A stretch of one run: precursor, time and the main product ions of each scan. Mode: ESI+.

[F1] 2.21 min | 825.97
strong (>30%): 581.93 693.95 695.94 696.00 825.97
medium (5-30%): 110.59 212.99 234.96 234.99 245.35 245.90 265.92 337.90 357.90 407.23 434.92 447.92 450.91 469.93 471.92 523.20 550.50 562.79 583.93 642.72 711.94 787.35 826.14

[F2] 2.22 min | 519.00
strong (>30%): 66.26 135.01 150.97 177.98 229.92 248.92 257.46 283.47 291.48 292.49 312.45 327.25 330.47 339.49 348.47 350.02 361.89 362.81 368.47 386.97 395.48 397.95 404.52 438.47 441.62 451.95 454.91 496.84

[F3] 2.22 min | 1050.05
strong (>30%): 129.05
medium (5-30%): 68.99 96.30 126.03 128.60 130.06 131.16 195.10 412.99 476.80 489.92 552.36 565.94 621.93 657.95 792.69 876.73 882.24 890.59 943.95 944.03 1005.97 1006.97 1013.89 1024.01
weak (<5%): 842.20 894.97 992.20

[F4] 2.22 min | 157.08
strong (>30%): 49.18 88.95 97.96 106.96 108.97 115.97 116.13 133.98 134.93 138.96 142.98 143.99 144.48 152.94 154.90 156.96 157.09
medium (5-30%): 70.12 98.60 106.78 109.00 116.94 124.11 124.98 135.00 143.36 143.43 155.09

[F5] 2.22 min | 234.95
strong (>30%): 64.29 93.20 100.99 116.94 119.54 124.52 127.99 152.96 154.04 157.96 170.98 173.06 180.92 188.94 191.06 198.93 210.93 218.94 234.96
medium (5-30%): 129.97 169.07 194.63 200.93 208.92 213.96 216.93 225.05 232.95

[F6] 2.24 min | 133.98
strong (>30%): 124.99 133.98
medium (5-30%): 50.54 97.95 112.80

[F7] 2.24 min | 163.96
strong (>30%): 115.97 124.97 134.94 134.99
medium (5-30%): 87.94 89.46 97.97 104.01 106.96 116.46 122.53 123.08 125.97 133.98 134.06 134.47 134.97 135.94 141.94 142.98 143.48 143.99 145.56 151.01 152.96 154.96 155.88 163.96

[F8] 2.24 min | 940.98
strong (>30%): 54.04 135.01 168.97 348.48 395.99 404.48 424.36 424.47 433.49 489.50 499.00 507.50 516.50 657.97 718.65 759.73 770.82 899.58 902.99 941.00
medium (5-30%): 451.49 451.99 480.47 545.95 659.00 887.51 902.05 918.30

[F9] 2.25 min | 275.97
strong (>30%): 88.80 92.44 118.94 134.85 140.92 152.95 158.94 162.93 169.94 170.96 173.92 174.93 194.91 195.91 198.95 201.94 204.91 213.89 213.92 216.72 216.91 216.94 231.92 234.95 237.00 238.92 248.13 272.96

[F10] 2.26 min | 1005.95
strong (>30%): 56.75 499.50 547.55 789.98 902.01 1005.95
medium (5-30%): 107.97 126.98 566.59 639.97 671.53 685.27 719.07 751.08 766.46 854.71 935.63 940.06 942.02 943.96 944.09 944.24 944.99 945.66 1000.35 1002.98 1003.21 1006.12

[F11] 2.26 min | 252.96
strong (>30%): 198.93 216.93 234.95 252.95
medium (5-30%): 74.04 107.79 115.51 122.96 126.40 130.93 133.11 138.97 140.59 174.90 180.92 182.92 184.97 187.02 188.94 190.42 196.95 205.72 209.15 218.93 235.95 236.95 238.92 250.94

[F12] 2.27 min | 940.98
strong (>30%): 238.95 312.46 348.47 385.46 395.49 404.49 439.87 442.46 442.61 445.55 451.48 453.94 460.90 480.47 498.49 507.51 545.95 565.99 677.97 731.38 742.54 789.99 829.75 864.62 901.98 902.04 908.58 940.98

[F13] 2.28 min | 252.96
strong (>30%): 198.93 216.94 234.95
medium (5-30%): 80.84 98.98 112.92 117.68 123.01 134.94 152.96 156.97 162.53 166.81 174.99 177.40 180.92 186.94 193.69 199.92 201.95 208.93 211.90 212.96 217.92 217.94 230.93 235.95 252.96

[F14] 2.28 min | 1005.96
strong (>30%): 157.09 325.89 459.83 509.90 527.91 545.93 547.25 564.18 616.87 621.93 657.99 663.99 700.73 769.93 790.01 792.30 840.61 901.98 919.94 937.96 943.97 945.04 1005.96
medium (5-30%): 548.39 568.86 639.95 944.51 1006.18

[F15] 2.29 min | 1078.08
strong (>30%): 157.08
medium (5-30%): 48.53 69.13 96.40 102.86 152.96 155.05 157.05 291.15 370.85 495.92 546.94 806.63 863.13 880.00 881.63 909.95 913.15 921.99 944.02 944.97 945.30 1006.01 1023.94
weak (<5%): 816.55 838.64

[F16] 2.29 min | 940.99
strong (>30%): 152.94 288.00 321.94 330.47 330.59 339.48 368.47 377.46 387.00 395.45 395.49 424.49 442.47 451.50 461.00 480.51 480.99 498.50 499.01 507.50 508.02 516.50 589.12 789.95 867.93 902.11 902.19 903.03

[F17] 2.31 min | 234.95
strong (>30%): 125.02 150.91 168.93 198.93 216.93 218.94 230.93 234.95
medium (5-30%): 51.91 71.78 92.95 103.93 106.97 112.93 133.98 153.46 154.03 159.00 165.01 174.98 178.94 180.94 182.90 186.94 199.94 211.94 213.31 231.94

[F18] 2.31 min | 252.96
strong (>30%): 198.93 216.94 221.93 234.95 252.95
medium (5-30%): 48.07 64.26 79.06 79.96 109.20 124.12 146.77 174.99 180.91 180.93 182.92 197.03 198.97 199.92 199.94 200.92 201.45 209.93 216.97 217.94 225.74 233.08 235.96

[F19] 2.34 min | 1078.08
strong (>30%): 157.08
medium (5-30%): 98.77 147.73 154.56 157.05 157.11 158.08 158.96 159.30 160.09 162.47 254.22 271.52 397.88 412.23 789.99 813.06 845.95 891.45 901.99 908.19 922.00 943.96 953.56 954.26 1006.02 1022.89 1038.95

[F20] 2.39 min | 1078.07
strong (>30%): 157.08 1005.94
medium (5-30%): 46.31 49.98 54.11 56.59 60.23 67.10 102.14 154.08 155.07 156.00 157.05 158.08 161.03 636.45 735.60 774.79 866.12 882.06 896.57 902.05 923.02 945.96 978.76 999.73 1021.94 1067.94

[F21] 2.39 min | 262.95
strong (>30%): 120.96 164.67 170.96 183.95 189.95 190.96 200.93 205.99 206.93 216.94 218.01 220.11 226.92 228.79 231.90 234.95
medium (5-30%): 145.01 155.98 160.98 164.91 170.93 175.09 197.06 206.08 223.89 225.39 252.96 257.09

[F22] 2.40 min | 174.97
strong (>30%): 120.94 120.96 133.98 138.95 156.96 157.96 158.97 174.98
medium (5-30%): 45.12 47.57 52.05 79.69 83.33 91.05 96.70 110.68 122.24 122.95 122.97 124.98 125.48 129.51 134.48 134.94 135.20 138.72 170.96 174.85

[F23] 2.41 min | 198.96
strong (>30%): 99.42 122.95 133.39 138.95 139.97 140.96 150.99 156.98 173.95 174.98 175.99
medium (5-30%): 50.09 51.88 59.65 76.00 96.62 109.55 128.01 134.94 138.96 141.14 155.00 157.95 158.97 168.92 170.96 176.90 176.98

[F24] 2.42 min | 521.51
strong (>30%): 95.01 95.99 103.64 113.49 136.99 150.98 185.95 212.91 227.03 232.93 245.93 248.91 268.93 311.91 317.97 339.48 342.91 344.83 348.47 350.97 375.50 379.77 393.89 395.49 396.49 404.54 430.84 509.89

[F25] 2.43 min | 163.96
strong (>30%): 133.98 142.98 143.99 164.04
medium (5-30%): 70.82 74.52 81.57 106.96 107.46 115.96 116.13 116.48 116.93 122.96 124.97 127.95 133.96 134.94 135.00 142.56 142.78 142.93 143.49 143.96 152.95 154.49 159.31 163.96

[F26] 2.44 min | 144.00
strong (>30%): 97.96 106.97 115.97 133.98 134.95 134.98
medium (5-30%): 107.05 124.97

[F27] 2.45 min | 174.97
strong (>30%): 106.96 120.96 133.98 134.94 138.95 140.96 156.96 174.97
medium (5-30%): 54.81 59.46 72.50 109.45 115.97 118.47 121.94 125.97 129.44 134.99 139.96 142.99 143.48 146.95 157.96 158.96 163.96 164.98 168.93 170.97

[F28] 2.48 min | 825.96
strong (>30%): 825.97
medium (5-30%): 85.64 109.87 145.27 178.63 246.62 247.88 254.92 256.96 263.91 288.01 308.96 337.88 337.93 339.92 344.94 355.93 357.91 417.96 431.98 447.82 450.92 541.50 581.92 583.94 634.71 711.97 825.66

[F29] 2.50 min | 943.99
strong (>30%): 57.55 247.94 451.45 902.04 944.00
medium (5-30%): 237.53 265.46 396.18 433.81 442.63 451.50 451.99 468.98 508.00 516.47 562.38 637.93 675.95 701.70 738.72 751.93 789.97 832.28 881.95 897.36 903.04 905.04 940.96

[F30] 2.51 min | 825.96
strong (>30%): 825.97
medium (5-30%): 54.44 135.17 201.92 247.93 268.89 295.32 317.39 321.93 328.01 356.89 356.97 358.93 405.90 423.97 430.96 447.91 469.93 471.31 499.74 516.78 581.96 583.93 685.68 693.95 694.02 713.97 822.03

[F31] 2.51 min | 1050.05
strong (>30%): 129.05
medium (5-30%): 46.99 49.66 64.63 90.53 124.46 126.95 129.03 130.06 217.86 507.93 578.05 580.57 621.89 702.69 745.47 844.97 845.83 879.04 917.27 922.06 946.72 968.41 975.90 999.46 1005.98 1006.04 1048.02

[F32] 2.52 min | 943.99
strong (>30%): 943.99
medium (5-30%): 127.32 241.90 302.46 321.94 339.47 386.50 395.49 424.46 431.91 442.47 451.48 451.49 462.82 498.50 507.49 508.00 545.94 583.97 663.35 677.70 703.17 715.94 721.35 769.96 789.97 830.60 944.09

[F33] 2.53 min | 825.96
strong (>30%): 825.97
medium (5-30%): 81.58 132.59 136.04 153.00 236.99 238.23 263.90 265.88 274.92 335.89 342.93 357.90 388.95 447.90 467.92 469.92 548.04 562.75 581.67 582.00 637.20 637.79 657.98 675.98 693.93 694.98 722.64

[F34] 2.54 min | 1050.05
strong (>30%): 129.05
medium (5-30%): 45.93 46.44 74.07 110.19 112.78 114.09 217.06 551.49 612.22 677.96 776.62 790.00 791.96 836.30 843.93 879.77 882.00 885.10 922.02 922.06 940.05 943.94 944.11 968.96 1004.98 1005.96 1038.53

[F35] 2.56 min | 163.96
strong (>30%): 55.99 106.97 115.97 124.98 133.98 134.48 134.95 142.99 146.96 155.46 163.96
medium (5-30%): 57.73 72.84 92.03 100.95 106.65 116.93 116.95 134.32 138.95 145.25 150.97 158.95 161.27

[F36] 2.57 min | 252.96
strong (>30%): 163.97 198.93 216.94 234.95 252.95
medium (5-30%): 96.94 112.93 124.97 138.97 147.82 161.08 162.12 163.12 165.08 168.93 174.72 176.99 178.40 192.87 197.45 201.93 205.17 208.93 212.92 216.45 234.99 235.94 236.94

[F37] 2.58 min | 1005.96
strong (>30%): 1005.95
medium (5-30%): 86.91 178.15 299.92 427.81 469.25 489.99 498.99 525.71 677.97 678.07 790.00 790.04 790.97 795.33 823.07 864.96 888.14 894.62 900.55 909.95 922.04 944.01 945.00 945.99 950.65 1004.01 1006.06

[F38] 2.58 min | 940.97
strong (>30%): 172.97 339.49 386.48 395.46 395.49 404.48 424.17 425.48 442.50 451.50 482.98 498.50 498.53 499.01 507.89 507.99 545.95 558.76 565.93 641.72 730.64 736.71 769.96 790.00 828.59 901.97 902.02 915.55

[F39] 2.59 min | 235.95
strong (>30%): 45.12 87.85 99.13 100.78 115.06 127.46 143.04 147.03 151.94 152.95 156.99 160.91 161.96 170.97 174.97 180.92 180.94 184.96 188.97 192.95 194.95 198.92 208.93 212.94 214.95 216.94 224.44 235.94

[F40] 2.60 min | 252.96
strong (>30%): 159.19 170.02 198.93 216.94 234.95 236.95 252.96
medium (5-30%): 53.56 92.43 107.71 137.06 140.92 150.92 161.02 170.15 173.97 176.91 185.47 193.05 196.30 199.93 200.92 214.91 218.93 229.26 235.94 238.92 243.42

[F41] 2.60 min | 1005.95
strong (>30%): 79.99 181.12 677.95 789.98 943.98 1005.97
medium (5-30%): 242.34 396.45 413.92 466.83 507.91 549.79 563.92 638.83 678.00 698.84 741.82 766.66 791.01 810.98 833.62 895.95 902.06 910.58 939.59 944.88 944.98 959.03

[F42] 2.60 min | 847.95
strong (>30%): 337.95 451.96 457.03 471.96 523.96 564.00 574.60 655.97 705.62 710.64 765.40 803.97 808.01 808.98
medium (5-30%): 51.47 152.02 339.92 452.43 665.31 674.62 676.52 676.78 711.01 742.71 743.32 752.69 807.88 809.14

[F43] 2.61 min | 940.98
strong (>30%): 228.90 330.50 341.40 348.49 367.48 395.96 404.49 443.01 443.49 451.49 480.46 480.98 482.51 507.49 569.02 624.00 627.74 652.29 657.97 769.96 770.94 789.99 806.53 821.13 821.32 902.02 922.06 940.97

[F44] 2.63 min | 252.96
strong (>30%): 198.93 216.94 234.95
medium (5-30%): 58.32 58.89 69.12 75.86 99.65 115.06 120.95 138.39 152.94 158.93 168.93 180.92 183.97 190.36 198.96 203.94 208.92 213.80 218.94 235.94 239.93 240.44 247.92 250.97 252.88

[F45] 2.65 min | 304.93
strong (>30%): 69.81 110.06 134.94 140.74 142.98 151.01 154.96 163.04 197.08 199.13 205.08 207.17 222.90 227.88 227.95 228.93 234.16 234.96 237.89 239.09 241.88 243.95 246.97 252.81 254.96 263.90 273.39 283.91

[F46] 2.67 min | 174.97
strong (>30%): 138.95 156.96 174.97
medium (5-30%): 63.35 67.01 81.82 86.97 99.03 106.96 109.62 115.97 120.95 126.97 130.01 133.98 134.94 139.95 140.32 140.96 142.98 143.49 144.42 145.95 149.09 152.62 152.95 163.96 170.96

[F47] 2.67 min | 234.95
strong (>30%): 97.99 114.44 138.97 140.92 173.13 180.91 198.93 199.94 208.93 216.94 224.46 234.95 234.98
medium (5-30%): 84.25 120.96 125.98 128.95 132.17 134.94 138.88 152.96 156.97 158.97 161.41 168.93 190.51 191.48 207.95

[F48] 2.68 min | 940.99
strong (>30%): 200.04 219.03 339.46 367.49 395.48 404.48 424.48 442.48 451.47 481.03 498.49 533.52 614.08 643.11 657.99 695.98 717.66 743.73 774.23 784.17 789.98 790.04 803.12 809.98 882.02 901.98 902.02 902.99

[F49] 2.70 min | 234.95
strong (>30%): 216.94 234.96
medium (5-30%): 54.75 67.99 75.00 88.95 98.46 104.96 107.41 107.49 134.94 140.98 143.96 150.91 152.91 152.95 155.62 156.96 162.45 169.93 176.98 180.92 180.94 198.93 200.93 209.93 209.96 230.93

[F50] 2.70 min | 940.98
strong (>30%): 212.70 216.09 377.48 386.46 386.49 395.49 424.47 431.97 434.35 451.49 476.30 507.49 565.95 599.72 657.95 658.00 658.18 668.72 678.02 680.71 750.68 776.69 780.54 790.07 796.70 901.97
medium (5-30%): 339.46 818.67

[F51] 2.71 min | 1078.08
strong (>30%): 157.08
medium (5-30%): 88.75 131.11 132.98 138.17 138.27 158.09 270.97 498.51 539.49 718.69 789.21 792.46 829.65 865.11 894.92 901.59 902.02 922.01 943.56 943.97 944.01 970.54 988.53 995.99 1005.97 1021.94 1071.11

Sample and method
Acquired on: maXis
Study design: Fractions of extracts from 39 marine-derived actinomycete bacterial strains were analysed by LC-MS for natural product discovery. Solvent blanks are interspersed between samples. No experimental comparison is designed.
Run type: blank
Data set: ICBG Stuffs Upload
Accession: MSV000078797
